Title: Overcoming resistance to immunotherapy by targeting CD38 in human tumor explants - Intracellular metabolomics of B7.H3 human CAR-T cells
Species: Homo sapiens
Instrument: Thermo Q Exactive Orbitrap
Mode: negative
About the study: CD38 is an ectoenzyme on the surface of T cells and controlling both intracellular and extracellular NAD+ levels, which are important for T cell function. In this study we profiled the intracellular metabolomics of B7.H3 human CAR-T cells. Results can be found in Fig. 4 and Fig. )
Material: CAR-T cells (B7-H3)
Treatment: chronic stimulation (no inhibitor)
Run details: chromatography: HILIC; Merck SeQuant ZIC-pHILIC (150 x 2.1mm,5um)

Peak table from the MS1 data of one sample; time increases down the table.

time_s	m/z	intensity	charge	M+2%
132	158.036	5.9e5	-	-
132	190.062	5.9e5	-	-
132	217.084	5.9e5	-	-
132	213.078	5.8e5	-	-
132	309.101	5.8e5	-	-
132	253.084	5.7e5	-	-
132	232.924	5.7e5	-	-
132	139.051	5.7e5	-	-
132	204.077	5.5e5	-	-
132	248.103	5.4e5	-	-
132	97.040	5.3e5	-	-
132	192.077	5.2e5	-	-
132	176.046	5.1e5	-	-
132	276.099	5.1e5	-	-
132	212.057	5.0e5	-	-
132	112.040	5.0e5	-	-
132	203.057	5.0e5	-	-
132	264.099	4.9e5	-	-
132	172.051	4.9e5	-	-
132	294.110	4.8e5	-	-
132	268.094	4.8e5	-	-
132	137.072	4.8e5	-	-
132	250.084	4.7e5	-	-
132	197.082	4.6e5	-	-
132	249.088	4.5e5	-	-
132	185.046	4.5e5	-	-
132	125.035	4.5e5	-	-
132	143.036	4.4e5	-	-
132	111.056	4.2e5	-	-
132	170.047	4.1e5	-	-
132	231.088	4.0e5	-	-
132	266.115	4.0e5	-	-
132	111.020	3.9e5	-	-
132	135.031	3.8e5	-	-
132	150.031	3.8e5	-	-
132	187.097	3.7e5	-	-
132	265.083	3.4e5	-	-
132	238.084	3.4e5	-	-
132	117.045	3.1e5	-	-
132	229.072	3.0e5	-	-
132	317.125	3.0e5	-	-
132	235.073	3.0e5	-	-
132	349.152	3.0e5	-	-
132	292.093	2.9e5	-	-
132	274.083	2.9e5	-	-
132	113.035	2.8e5	-	-
132	238.073	2.8e5	-	-
132	361.117	2.8e5	-	-
132	208.062	2.7e5	-	-
132	343.107	2.7e5	-	-
132	279.099	2.7e5	-	-
132	239.068	2.7e5	-	-
132	197.057	2.6e5	-	-
132	310.105	2.5e5	-	-
132	221.125	2.5e5	-	-
132	333.121	2.4e5	-	-
132	227.093	2.4e5	-	-
132	321.072	2.4e5	-	-
132	206.093	2.4e5	-	-
132	188.046	2.3e5	-	-
132	345.121	2.3e5	-	-
132	262.083	2.3e5	-	-
132	241.072	2.2e5	-	-
132	347.136	2.2e5	-	-
132	199.098	2.1e5	-	-
132	183.102	2.0e5	-	-
132	99.020	2.0e5	-	-
132	272.077	1.8e5	-	-
132	339.156	1.8e5	-	-
132	234.088	1.8e5	-	-
132	251.067	1.7e5	-	-
132	287.114	1.7e5	-	-
133	267.098	1.2e6	-	-
133	90.009	6.8e5	-	-
133	122.967	5.6e5	-	-
133	154.022	4.2e5	-	-
133	235.035	3.4e5	-	-
133	123.020	3.0e5	-	-
133	207.077	2.9e5	-	-
133	224.057	1.8e5	-	-
133	96.960	1.7e5	-	-
133	241.144	1.5e5	-	-
133	195.041	1.4e5	-	-
134	135.050	5.3e5	-	-
134	505.120	1.6e5	-	-
134	79.957	1.6e5	-	-
134	175.051	1.5e5	-	-
134	219.040	1.5e5	-	-
134	322.056	1.4e5	-	-
135	339.083	3.9e5	-	-
135	493.112	3.2e5	-	-
135	153.028	3.0e5	-	-
135	135.015	1.6e5	-	-
137	129.055	1.1e6	1	-
137	135.060	6.2e5	-	-
137	135.063	3.1e5	-	-
137	135.046	1.9e5	-	-
138	207.012	6.4e5	1	-
138	122.024	2.5e5	-	-
138	168.049	1.7e5	-	-
139	135.098	2.0e5	-	-
140	199.024	5.0e5	-	-
140	229.022	4.3e5	1	-
140	198.040	2.4e5	-	-
141	182.046	6.3e5	-	-
141	419.002	3.0e5	1	-
141	134.048	1.9e5	-	-
142	136.053	6.3e5	1	-
142	507.099	4.0e5	-	-
142	497.091	3.4e5	-	-
142	115.003	2.8e5	-	-
142	275.066	1.4e5	-	-
142	281.150	1.4e5	-	-
144	336.976	3.0e5	-	-
145	491.104	1.5e6	1	-
145	145.014	5.1e5	-	-
145	106.017	2.0e5	-	-
145	135.014	2.0e5	-	-
145	194.057	1.9e5	-	-
145	135.099	1.8e5	-	-
146	137.035	1.1e6	1	-
146	116.907	1.0e6	-	-
146	118.904	9.1e5	-	-
146	259.033	9.0e5	-	-
146	203.001	3.1e5	-	-
146	347.017	2.8e5	-	-
146	411.016	2.6e5	-	-
147	213.963	5.1e5	-	-
147	152.035	4.9e5	-	-
147	108.045	1.7e5	-	-
148	183.041	1.7e5	-	-
149	135.051	5.7e5	-	-
149	120.901	5.1e5	-	-
149	172.991	3.1e5	-	-
151	116.907	1.4e6	-	-
151	118.904	1.4e6	-	-
151	149.000	1.2e6	-	-
151	160.896	6.5e5	-	-
151	162.894	6.4e5	-	-
151	478.109	1.5e5	-	-
151	179.011	1.4e5	-	-
152	164.891	2.2e5	-	-
152	143.034	1.6e5	-	-
152	400.867	1.4e5	-	-
153	167.082	4.3e5	-	-
153	138.019	1.7e5	-	-
154	232.924	6.4e5	-	-
154	113.024	3.2e5	-	-
154	317.051	1.7e5	-	-
155	92.021	5.0e5	-	-
155	93.019	3.4e5	-	-
156	74.990	4.8e5	-	-
156	93.001	2.6e5	-	-
156	92.025	2.5e5	-	-
157	293.077	2.5e5	-	-
157	195.077	2.4e5	-	-
157	125.035	2.1e5	-	-
159	169.014	2.2e5	-	-
160	197.009	2.4e5	-	-
161	239.019	4.9e5	-	-
162	83.014	4.4e5	-	-
162	220.936	2.2e5	-	-
164	192.066	7.0e5	-	-
164	204.051	5.7e5	-	-
164	292.093	3.8e5	-	-
164	338.099	3.3e5	1	-
164	301.056	2.0e5	-	-
166	154.998	8.6e5	1	-
166	169.061	2.1e5	-	-
167	259.072	1.6e5	-	-
168	295.093	3.4e5	1	-
169	323.088	2.9e5	-	-
169	233.056	1.8e5	-	-
170	163.051	1.0e6	1	-
170	193.061	1.0e6	1	-
170	217.035	4.0e5	-	-
172	84.009	8.7e5	-	-
173	105.019	6.4e5	-	-
173	192.054	1.6e5	-	-
175	232.924	1.4e6	-	-
175	154.947	8.2e5	-	-
175	188.986	2.9e5	-	-
175	194.939	2.4e5	-	-
175	194.045	1.8e5	-	-
175	223.035	1.5e5	-	-
175	234.088	1.4e5	-	-
176	101.060	1.4e6	1	-
176	153.067	9.2e5	1	-
176	132.056	9.2e5	-	-
176	98.024	7.7e5	-	-
176	191.046	6.9e5	-	-
176	148.051	6.0e5	-	-
176	121.052	5.8e5	-	-
176	163.062	5.5e5	-	-
176	136.051	5.2e5	-	-
176	171.067	4.2e5	-	-
176	159.067	3.8e5	-	-
176	175.062	3.5e5	-	-
176	72.009	3.1e5	-	-
176	247.045	2.7e5	-	-
